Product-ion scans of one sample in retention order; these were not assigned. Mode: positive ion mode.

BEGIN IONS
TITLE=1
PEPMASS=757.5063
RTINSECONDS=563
117.0896 1
157.1004 1
175.1292 1
389.2460 1
447.2855 1
505.3278 1
563.3671 1
621.4082 1
679.4471 1
737.4891 1
757.5064 100
END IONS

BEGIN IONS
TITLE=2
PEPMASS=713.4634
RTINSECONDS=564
142.9366 2
164.9178 10
232.9044 8
262.2500 6
264.2622 3
572.4893 4
573.4990 2
670.4677 2
690.4647 3
690.9670 3
710.4324 2
710.4910 2
711.5178 3
713.4628 100
END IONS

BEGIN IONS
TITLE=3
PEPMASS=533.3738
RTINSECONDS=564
128.1397 1
156.1371 2
249.1060 2
520.4446 1
530.3884 1
530.4280 1
530.4803 1
531.3726 8
533.3721 100
END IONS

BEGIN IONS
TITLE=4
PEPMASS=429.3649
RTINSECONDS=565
81.0677 9
90.9745 7
95.0845 9
109.0983 9
133.0999 7
147.1150 6
157.1007 11
159.1154 9
161.0934 7
175.1091 14
393.3465 9
411.3578 24
412.3569 12
429.3644 100
END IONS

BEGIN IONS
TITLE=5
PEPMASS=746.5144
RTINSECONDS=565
117.0886 85
157.1199 39
175.1302 55
186.1213 39
233.1700 38
313.1910 37
389.2437 98
447.2842 92
505.3263 100
563.3661 88
621.4050 72
622.4112 36
679.4506 58
737.4894 42
END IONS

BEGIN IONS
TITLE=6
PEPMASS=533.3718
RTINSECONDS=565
99.0792 1
156.1376 2
249.1077 1
250.1093 1
516.4137 1
520.4440 1
530.4214 1
530.4952 1
531.2408 1
531.3818 7
533.3713 100
END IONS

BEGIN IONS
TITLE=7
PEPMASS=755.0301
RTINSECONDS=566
117.0899 71
175.1299 53
186.1219 48
233.1727 38
331.2051 35
389.2445 75
447.2851 100
505.3256 90
563.3659 87
564.3682 31
621.4062 74
679.4438 64
680.4537 38
737.4899 45
END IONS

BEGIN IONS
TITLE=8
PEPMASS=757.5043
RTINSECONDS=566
389.2436 1
447.2840 1
505.3239 1
563.3632 1
621.4072 1
679.4455 1
737.4884 1
757.5046 100
END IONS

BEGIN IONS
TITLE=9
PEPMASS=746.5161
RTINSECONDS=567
117.0890 69
175.1300 53
233.1697 29
313.1941 33
331.2033 33
389.2439 83
447.2839 100
505.3238 74
506.3242 29
563.3650 64
621.4067 58
679.4462 42
725.4836 40
737.4910 30
END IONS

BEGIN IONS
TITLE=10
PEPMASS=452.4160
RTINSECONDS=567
450.4004 53
452.4162 100
END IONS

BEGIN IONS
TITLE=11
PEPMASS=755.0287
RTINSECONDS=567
117.0887 49
157.1013 31
175.1295 44
186.1210 27
331.2033 30
389.2436 68
447.2837 100
505.3241 69
563.3625 68
621.4064 57
679.4467 64
737.4854 39
738.4887 24
752.4747 24
END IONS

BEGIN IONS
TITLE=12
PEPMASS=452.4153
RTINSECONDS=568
150.1224 1
450.4007 42
452.4155 100
END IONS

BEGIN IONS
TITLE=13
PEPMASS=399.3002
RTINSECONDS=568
340.3476 4
382.4005 10
383.3987 3
399.3012 100
END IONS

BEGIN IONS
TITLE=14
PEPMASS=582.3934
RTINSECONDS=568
142.9364 8
164.9175 29
166.9123 2
267.1535 1
298.2661 1
337.0933 1
512.2733 1
579.3400 1
579.4048 2
579.4355 3
579.4818 2
580.4446 2
580.4777 2
582.3926 100
END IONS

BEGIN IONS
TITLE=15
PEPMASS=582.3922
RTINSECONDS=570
115.1083 1
142.9350 5
164.9170 20
166.9133 1
267.1515 1
280.2569 1
579.4180 2
579.4871 2
580.3979 1
580.4819 2
582.3919 100
END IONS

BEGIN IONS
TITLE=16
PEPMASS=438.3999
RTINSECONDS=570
95.0848 2
109.0984 2
123.1176 1
163.1460 1
371.3614 1
435.3698 2
436.2579 1
436.3840 33
438.4008 100
END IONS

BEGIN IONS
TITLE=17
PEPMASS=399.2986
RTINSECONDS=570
163.0719 2
340.3530 3
352.3882 4
382.3903 4
397.2885 5
399.3011 100
END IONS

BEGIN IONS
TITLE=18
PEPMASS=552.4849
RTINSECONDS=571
142.9358 100
144.9321 6
160.9453 5
262.2490 5
263.2336 3
280.2578 21
281.2633 6
298.2670 5
509.3057 8
510.3090 3
511.2710 3
549.4337 4
549.4697 3
550.4517 19
END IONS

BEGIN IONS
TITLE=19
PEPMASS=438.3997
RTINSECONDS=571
72.0792 2
109.0974 1
123.1142 1
135.1143 1
147.1173 1
149.1299 1
162.1243 2
163.1481 1
435.3752 4
436.2271 1
436.2627 2
436.3845 36
438.3997 100
END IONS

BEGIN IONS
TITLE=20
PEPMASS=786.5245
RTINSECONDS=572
117.0892 1
164.9166 2
232.9026 1
447.2800 2
563.3674 1
621.3983 1
679.4475 1
757.5024 2
783.4977 1
783.5786 1
784.0082 1
784.2495 1
784.5029 2
786.5225 100
END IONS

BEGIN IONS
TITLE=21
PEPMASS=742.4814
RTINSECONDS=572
117.0876 1
313.2653 2
447.2856 2
679.4487 2
719.4775 2
737.4858 1
738.4976 1
739.5198 2
739.5535 3
740.1530 2
740.4904 4
740.5457 3
740.8221 3
742.4775 100
END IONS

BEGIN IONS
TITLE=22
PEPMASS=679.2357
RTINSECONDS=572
184.0697 2
337.0963 46
338.1006 8
365.1279 100
366.1315 26
367.1329 3
676.4643 4
676.5031 6
676.5849 19
677.4583 11
677.5869 14
END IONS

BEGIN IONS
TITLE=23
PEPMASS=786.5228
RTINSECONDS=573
117.0887 1
164.9175 1
175.1292 1
232.9049 1
389.2438 1
447.2843 1
505.3224 1
563.3604 1
621.4045 1
783.5062 1
784.2513 1
784.5058 1
785.0018 1
786.5223 100
END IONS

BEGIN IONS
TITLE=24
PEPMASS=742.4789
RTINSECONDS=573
175.1286 1
313.2677 2
427.3026 2
447.2798 1
719.4801 2
719.9826 2
720.4784 1
738.4907 1
739.5322 3
739.5869 2
740.1549 2
740.5482 10
740.8260 3
742.4787 100
END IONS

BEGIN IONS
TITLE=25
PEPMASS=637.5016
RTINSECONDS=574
164.9156 8
273.1806 6
330.2462 56
331.2510 11
634.0718 6
634.1631 8
634.4188 16
634.5290 12
634.7430 4
635.4241 24
635.4843 29
635.6495 9
635.8966 3
637.5034 100
END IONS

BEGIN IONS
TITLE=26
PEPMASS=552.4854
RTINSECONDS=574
135.1140 2
142.9357 100
144.9335 5
160.9450 3
280.2591 10
298.2660 2
511.2710 4
532.4323 2
532.4750 2
549.4000 5
549.4717 4
550.3647 2
550.4468 16
550.6149 4
END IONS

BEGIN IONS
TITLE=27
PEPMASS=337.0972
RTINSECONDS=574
335.1761 14
335.2164 4
337.0971 100
END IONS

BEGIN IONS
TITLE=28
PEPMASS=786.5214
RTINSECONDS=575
117.0881 1
175.1291 1
186.1201 1
389.2434 1
447.2823 1
505.3215 1
563.3633 1
621.4012 1
679.4445 1
737.4834 1
786.5212 100
END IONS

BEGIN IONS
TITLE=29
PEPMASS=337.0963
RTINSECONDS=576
267.1496 2
335.1725 14
337.0968 100
END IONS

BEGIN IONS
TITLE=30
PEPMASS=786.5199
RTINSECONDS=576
117.0879 1
389.2397 1
447.2820 1
505.3219 1
563.3604 1
621.4017 1
679.4422 1
786.5199 100
END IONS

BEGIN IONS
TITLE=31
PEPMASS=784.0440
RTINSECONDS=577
117.0878 61
175.1295 51
186.1202 44
233.1698 39
389.2412 70
447.2812 100
505.3219 98
563.3599 91
621.4022 78
679.4423 70
737.4818 48
780.8256 65
781.1584 72
781.4951 66
END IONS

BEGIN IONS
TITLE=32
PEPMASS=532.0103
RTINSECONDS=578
132.0974 7
135.1141 3
142.1535 2
149.1260 2
163.1490 2
179.1727 2
205.1883 2
399.3923 2
512.4033 2
529.3196 2
529.3644 4
530.4218 3
530.4750 17
532.0087 100
END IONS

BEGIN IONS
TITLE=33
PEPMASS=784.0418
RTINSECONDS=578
117.0874 72
175.1290 55
186.1213 37
233.1685 43
389.2423 60
447.2812 100
505.3217 82
563.3601 78
621.4010 83
679.4422 74
737.4822 50
780.8246 80
781.1577 74
781.4963 65
END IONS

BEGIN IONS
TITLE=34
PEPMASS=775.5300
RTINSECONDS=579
117.0871 50
157.1003 36
175.1286 65
186.1206 36
389.2425 77
447.2813 100
505.3203 85
563.3631 65
621.4009 62
679.4407 58
737.4788 55
771.9982 74
772.5027 75
773.4925 41
END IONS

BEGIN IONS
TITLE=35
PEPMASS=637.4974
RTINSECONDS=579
164.9162 11
226.9464 5
330.2447 68
331.2475 15
633.9044 6
634.0644 13
634.4028 48
634.5213 20
634.7330 12
635.0698 5
635.4392 32
635.4805 31
635.6457 5
637.4998 100
END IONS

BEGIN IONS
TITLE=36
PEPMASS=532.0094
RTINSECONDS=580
109.0963 3
132.1009 5
137.1313 3
163.1430 3
386.3738 2
399.3904 2
505.3268 2
512.4061 2
529.3597 3
529.4274 4
529.5060 2
530.4255 4
530.4796 16
532.0090 100
END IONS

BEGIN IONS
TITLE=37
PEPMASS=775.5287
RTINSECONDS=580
117.0879 25
175.1290 18
389.2410 21
447.2816 32
505.3202 28
563.3603 23
621.4021 23
679.4421 22
737.4784 14
771.4983 29
771.9965 100
772.4973 55
772.9963 26
773.4974 21
END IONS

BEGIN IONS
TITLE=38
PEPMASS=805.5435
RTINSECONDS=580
117.0878 21
175.1291 14
186.1200 12
389.2412 17
447.2797 21
505.3201 18
563.3613 17
621.3978 15
679.4383 11
737.4919 11
802.8641 77
803.2010 100
803.5339 75
803.8673 39
END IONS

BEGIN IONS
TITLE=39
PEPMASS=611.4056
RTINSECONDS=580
164.9170 3
255.2229 1
281.2456 1
283.2535 1
423.3539 1
424.3516 1
608.4019 1
608.4471 2
608.4843 3
608.6472 1
608.8967 1
609.4333 2
609.4764 2
611.4063 100
END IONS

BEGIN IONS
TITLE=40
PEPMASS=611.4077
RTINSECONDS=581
142.9340 1
143.1027 1
164.9174 2
173.1470 1
255.2242 1
283.2574 1
309.2722 1
386.3709 1
423.3515 1
608.4001 2
608.4851 2
609.4073 1
609.4855 2
611.4075 100
END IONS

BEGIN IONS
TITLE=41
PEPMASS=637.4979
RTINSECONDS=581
142.9342 4
164.9162 14
226.9449 7
330.2434 51
331.2508 10
633.8997 7
634.0583 9
634.1652 6
634.4223 23
634.5245 7
634.7333 9
635.0702 4
635.4422 37
637.4988 100
END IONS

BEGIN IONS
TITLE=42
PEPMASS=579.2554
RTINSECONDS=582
142.9344 31
164.9166 100
166.9108 5
174.1232 5
267.1465 2
337.0941 5
576.4044 7
576.4589 6
577.3891 13
577.4901 4
END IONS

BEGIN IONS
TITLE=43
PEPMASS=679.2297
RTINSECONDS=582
142.9366 3
184.0699 3
337.0958 48
338.0989 12
365.1270 100
366.1289 27
367.1328 3
658.7527 3
676.4249 3
676.5832 22
677.3370 2
677.4210 18
677.5403 6
677.5859 13
END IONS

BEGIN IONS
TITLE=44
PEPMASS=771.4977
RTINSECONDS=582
117.0868 3
175.1300 4
331.2000 2
389.2386 3
414.2884 2
447.2794 3
505.3208 3
563.3605 3
621.4041 2
679.4370 3
737.4811 2
769.5190 2
769.9885 2
771.4952 100
END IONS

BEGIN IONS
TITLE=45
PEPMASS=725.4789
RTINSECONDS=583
409.2581 3
467.2983 4
679.4395 2
721.7759 4
722.1216 11
722.4605 14
722.5270 3
722.5883 2
722.7929 8
723.1281 4
723.4507 3
723.5152 2
723.5760 3
725.4771 100
END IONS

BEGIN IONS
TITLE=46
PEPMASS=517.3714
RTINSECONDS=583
142.9359 5
144.9296 5
233.1089 100
234.1121 19
235.1248 22
251.1194 4
502.4161 4
514.2565 3
514.4084 4
514.4359 6
515.3574 5
515.4216 7
517.3711 46
END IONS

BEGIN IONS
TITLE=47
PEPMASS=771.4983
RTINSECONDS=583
117.0876 1
389.2423 1
447.2854 1
505.3247 1
563.3657 2
737.4743 1
748.4911 1
749.0062 2
751.4826 1
768.4811 1
769.4832 1
769.5712 2
769.7332 1
771.4941 100
END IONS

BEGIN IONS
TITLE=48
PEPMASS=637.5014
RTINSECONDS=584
142.9345 7
164.9176 21
222.8727 10
226.9478 9
330.2454 78
331.2474 10
633.9118 7
634.1556 11
634.4118 37
634.5286 20
634.7523 8
635.4359 24
635.4815 53
637.4968 100
END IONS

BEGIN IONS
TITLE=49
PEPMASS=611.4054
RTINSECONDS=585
164.9161 1
173.1492 1
608.1443 1
608.3962 1
608.4713 1
609.4180 1
609.4816 1
611.4062 100
END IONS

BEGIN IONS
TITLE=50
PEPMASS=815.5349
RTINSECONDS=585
117.0884 1
175.1288 1
186.1189 1
233.1674 1
389.2406 1
447.2809 1
505.3185 1
563.3605 1
621.4006 1
679.4357 1
786.5169 1
787.0184 1
813.5068 1
815.5382 100
END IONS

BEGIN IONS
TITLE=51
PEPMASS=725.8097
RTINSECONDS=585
117.0872 3
380.2380 2
389.2417 2
438.2737 2
467.2979 3
641.4232 2
722.1244 13
722.4575 20
722.7973 15
723.1257 6
723.4584 5
723.5214 3
723.9904 2
725.8109 100
END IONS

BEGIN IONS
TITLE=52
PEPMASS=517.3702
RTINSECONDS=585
142.9338 3
144.9316 3
233.1080 100
234.1125 13
235.1219 17
236.1288 4
251.1218 3
514.4244 6
515.3384 4
515.4183 8
517.3683 47
END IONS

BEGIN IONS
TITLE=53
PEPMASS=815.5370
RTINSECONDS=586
117.0878 1
175.1279 1
186.1194 1
447.2784 1
505.3176 1
563.3633 1
621.3999 1
679.4412 1
737.4789 1
815.5377 100
END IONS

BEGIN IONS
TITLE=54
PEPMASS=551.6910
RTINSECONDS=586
142.9347 100
144.9321 3
160.9430 3
265.1328 3
338.1001 3
511.2661 3
532.4333 3
548.3842 4
548.4471 3
549.3937 9
549.4460 5
551.6901 96
END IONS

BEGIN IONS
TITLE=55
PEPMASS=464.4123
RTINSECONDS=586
150.1229 2
264.2621 2
461.3764 3
462.3972 22
464.4115 100
END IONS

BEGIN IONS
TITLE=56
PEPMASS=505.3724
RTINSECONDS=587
170.0890 2
184.8796 2
486.3935 13
487.3977 4
488.4095 15
489.4142 4
491.4168 4
503.3455 5
503.4189 9
505.3724 100
END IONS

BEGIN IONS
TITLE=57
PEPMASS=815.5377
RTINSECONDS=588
117.0880 1
186.1202 1
389.2396 1
447.2793 1
505.3193 1
563.3600 1
621.3990 1
679.4396 1
737.4814 1
815.5373 100
END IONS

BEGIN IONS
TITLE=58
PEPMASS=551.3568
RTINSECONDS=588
142.9345 47
144.9325 2
160.9458 3
415.3067 1
510.3576 1
511.2645 2
532.4572 1
548.3746 1
548.4348 3
548.4675 3
549.3884 3
549.4586 3
549.5071 2
551.3549 100
END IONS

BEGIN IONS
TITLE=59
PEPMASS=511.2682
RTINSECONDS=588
85.0256 4
142.9352 100
144.9333 5
160.9407 3
242.2413 3
491.4207 9
492.4311 3
496.4527 2
508.4371 12
508.5685 6
509.4202 4
509.4502 4
509.5692 5
END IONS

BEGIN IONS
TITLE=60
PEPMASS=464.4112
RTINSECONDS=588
462.3939 13
464.4123 100
END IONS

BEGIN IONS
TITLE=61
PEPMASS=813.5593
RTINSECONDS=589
117.0876 57
175.1284 53
186.1183 33
233.1678 36
389.2395 79
447.2799 97
505.3195 100
563.3585 89
564.3625 30
621.3979 88
622.4045 36
679.4408 86
737.4792 56
795.5176 62
END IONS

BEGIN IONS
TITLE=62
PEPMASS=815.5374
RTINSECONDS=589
117.0884 1
389.2404 1
447.2798 1
505.3204 1
563.3607 1
621.4016 1
679.4403 1
737.4790 1
815.5373 100
END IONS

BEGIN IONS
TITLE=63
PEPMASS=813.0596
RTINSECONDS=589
117.0880 69
157.0995 29
175.1282 48
186.1190 42
389.2398 76
447.2789 80
505.3187 100
563.3599 81
621.4012 72
622.4038 29
679.4401 72
680.4432 32
737.4797 49
795.5210 38
END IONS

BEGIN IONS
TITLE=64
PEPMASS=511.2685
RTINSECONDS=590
85.0259 4
142.9343 100
144.9330 3
160.9432 4
386.3733 2
490.4236 3
491.4197 11
492.4146 4
496.4574 3
508.4392 12
508.5624 7
509.3862 2
509.4269 6
509.5658 4
END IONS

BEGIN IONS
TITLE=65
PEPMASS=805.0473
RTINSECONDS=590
117.0879 15
175.1276 12
186.1181 7
389.2399 16
447.2795 22
505.3170 13
563.3591 15
621.4006 16
679.4410 14
737.4791 11
801.5172 16
802.8645 72
803.1981 100
803.5340 89
END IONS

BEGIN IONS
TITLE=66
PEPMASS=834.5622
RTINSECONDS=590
117.0876 67
157.1007 46
157.1155 34
175.1282 72
186.1194 59
389.2398 75
447.2797 100
448.2819 33
505.3179 81
563.3604 64
621.3992 62
679.4410 52
737.4810 40
795.5189 28
END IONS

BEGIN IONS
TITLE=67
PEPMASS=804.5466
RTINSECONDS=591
117.0876 18
175.1274 13
389.2404 24
447.2797 30
505.3197 28
563.3606 26
621.3981 20
679.4386 20
737.4783 18
800.5117 23
801.0159 64
801.5167 54
802.0200 19
802.8636 100
END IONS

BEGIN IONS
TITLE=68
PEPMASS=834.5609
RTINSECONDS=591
117.0873 66
157.0990 40
157.1161 34
175.1279 65
186.1199 53
233.1686 45
389.2390 79
447.2780 85
505.3191 100
563.3594 69
621.3999 60
679.4387 67
737.4796 38
795.5181 36
END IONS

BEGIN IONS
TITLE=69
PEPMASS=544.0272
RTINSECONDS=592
117.0889 7
261.1383 100
262.1416 15
331.2008 7
337.0956 27
380.2367 8
386.3660 8
389.2390 15
409.2567 11
447.2801 12
505.3124 8
541.3412 10
541.4496 15
542.4498 8
END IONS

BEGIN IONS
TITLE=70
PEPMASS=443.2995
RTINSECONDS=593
83.0816 18
95.0826 19
104.9898 100
179.0672 28
231.0349 16
259.0249 38
315.0867 62
333.0978 43
383.2764 29
389.1576 64
440.4073 30
440.4977 37
441.3101 32
441.4174 35
END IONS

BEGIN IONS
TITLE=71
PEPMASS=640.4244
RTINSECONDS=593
164.9176 2
324.1916 1
330.2417 4
331.2492 2
576.4819 3
603.4216 1
637.1693 2
637.4331 2
637.4995 9
638.4052 1
638.5002 7
638.7359 4
638.8932 1
640.4269 100
END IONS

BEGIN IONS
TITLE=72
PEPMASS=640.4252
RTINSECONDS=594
115.1073 1
173.1481 1
330.2427 4
333.1587 1
576.4771 2
603.4142 1
637.4158 1
637.4966 6
638.3633 1
638.4216 1
638.4999 4
638.7291 1
638.8896 1
640.4260 100
END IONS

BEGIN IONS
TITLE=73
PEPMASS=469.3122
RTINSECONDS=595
104.9887 70
409.2929 17
410.2992 6
466.3143 6
466.4189 39
466.5197 100
467.2913 9
467.4202 23
467.5238 41
469.3124 88
END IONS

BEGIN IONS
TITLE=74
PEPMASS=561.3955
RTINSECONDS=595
249.1001 1
262.2506 1
275.1172 1
337.0975 1
386.3641 1
519.4147 2
520.4189 1
558.4169 2
558.4883 3
559.2863 1
559.3812 3
559.4449 2
559.4919 3
561.3957 100
END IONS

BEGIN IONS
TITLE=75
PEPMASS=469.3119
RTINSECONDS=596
104.9892 78
409.2929 14
410.2978 7
466.3542 4
466.4169 38
466.5195 91
467.3700 5
467.4203 15
467.5251 38
469.3129 100
END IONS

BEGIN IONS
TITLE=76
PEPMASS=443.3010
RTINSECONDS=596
72.0776 32
95.0831 23
104.9884 90
121.0984 29
179.0634 47
259.0241 42
315.0852 41
333.1002 32
369.3373 23
383.2744 32
389.1592 100
440.4065 85
441.2967 21
441.4108 25
END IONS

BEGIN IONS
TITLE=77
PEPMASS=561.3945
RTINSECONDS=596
251.1181 1
275.1160 2
279.1463 1
280.2506 1
400.3802 1
447.2804 1
519.4085 1
546.4609 1
558.4279 1
558.4792 1
559.3769 3
559.4506 2
559.4948 2
561.3948 100
END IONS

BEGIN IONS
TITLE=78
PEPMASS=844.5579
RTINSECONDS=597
389.2388 1
505.3201 1
563.3640 1
621.3975 1
679.4404 1
815.5346 2
816.0329 2
816.5414 1
841.5544 4
841.8896 5
842.2264 4
842.5548 3
842.8948 1
844.5559 100
END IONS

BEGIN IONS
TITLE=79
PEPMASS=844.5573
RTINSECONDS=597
186.1180 1
389.2415 1
447.2770 1
505.3192 1
563.3586 1
621.4021 1
679.4360 1
737.4771 1
815.5419 1
841.5578 2
841.8903 3
842.2250 3
842.5573 1
844.5566 100
END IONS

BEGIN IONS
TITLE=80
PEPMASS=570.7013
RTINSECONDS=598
142.9337 1
164.9155 5
313.2030 1
315.1496 1
337.0974 1
438.2764 1
447.2800 1
505.3176 1
567.4191 2
567.8771 1
568.4288 2
568.4843 3
568.5318 2
570.7014 100
END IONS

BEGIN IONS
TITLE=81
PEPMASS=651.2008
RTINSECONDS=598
164.9154 8
232.9011 2
337.0950 100
338.0995 22
339.1021 3
421.2528 3
562.4316 2
648.4097 4
648.4653 2
648.5138 4
648.7473 32
649.0847 37
649.4236 27
649.4452 25
END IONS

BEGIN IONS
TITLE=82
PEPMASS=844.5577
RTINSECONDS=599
117.0882 1
186.1182 1
389.2399 1
447.2794 1
505.3177 1
563.3585 1
621.3981 1
679.4377 1
737.4795 1
841.5578 1
841.8911 1
842.2202 1
842.5524 1
844.5562 100
END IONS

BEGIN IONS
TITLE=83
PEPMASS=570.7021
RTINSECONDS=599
142.9356 1
164.9173 3
331.2093 1
380.2329 1
389.2422 1
447.2818 1
505.3186 1
563.3568 1
567.4338 1
567.4930 1
568.4190 1
568.4740 1
570.7012 100
END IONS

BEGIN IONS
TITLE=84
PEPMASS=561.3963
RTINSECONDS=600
117.0887 1
275.1204 1
313.1943 1
331.1979 1
389.2393 2
409.2530 1
438.2751 1
447.2809 2
519.4042 1
558.4751 2
559.3837 3
559.4414 1
559.4897 2
561.3956 100
END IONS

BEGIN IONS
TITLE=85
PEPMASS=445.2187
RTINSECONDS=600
177.0222 3
179.0633 3
259.0288 8
287.0994 3
315.0857 10
333.1025 5
371.1581 4
389.1593 16
390.1638 4
442.3580 3
442.4271 54
443.3212 100
443.4303 32
445.2206 35
END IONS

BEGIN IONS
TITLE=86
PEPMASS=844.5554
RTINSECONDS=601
389.2393 1
447.2795 1
505.3189 1
563.3575 1
621.3967 1
679.4363 1
841.5527 1
841.8918 1
842.2217 1
844.5553 100
END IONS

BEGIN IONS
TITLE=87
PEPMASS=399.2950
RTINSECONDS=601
105.0307 2
150.0857 5
399.2956 100
END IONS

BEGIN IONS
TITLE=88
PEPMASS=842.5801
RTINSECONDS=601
117.0871 54
157.1004 33
175.1274 57
186.1194 36
233.1670 35
389.2396 80
447.2778 96
505.3181 100
563.3580 98
621.3967 93
679.4387 94
680.4382 36
737.4797 75
795.5174 57
END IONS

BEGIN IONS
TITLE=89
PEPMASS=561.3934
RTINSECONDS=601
117.0863 10
380.2377 11
389.2399 12
409.2513 10
409.7553 8
429.3202 9
438.2712 13
447.2764 17
467.2970 9
505.3190 8
559.3824 10
559.4183 9
559.4921 9
561.3944 100
END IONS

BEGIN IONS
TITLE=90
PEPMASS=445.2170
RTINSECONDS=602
179.0650 9
259.0284 6
315.0877 12
333.0984 7
343.1588 4
371.1479 3
389.1534 9
390.1486 4
442.4261 51
443.3206 100
443.4306 15
445.2178 26
END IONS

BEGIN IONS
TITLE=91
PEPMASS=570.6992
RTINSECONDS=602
164.9161 1
389.2362 1
505.3148 1
568.4842 1
570.6997 100
END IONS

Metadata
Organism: Homo sapiens
MS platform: impact
Method: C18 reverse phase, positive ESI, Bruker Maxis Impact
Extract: methanol-water (1:1)
Clinical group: type 1 diabetes
Material: feces
Study: SEED Grants - - Fecal
Tags: GNPS, SEED Grants, Metabolomics, Fecal
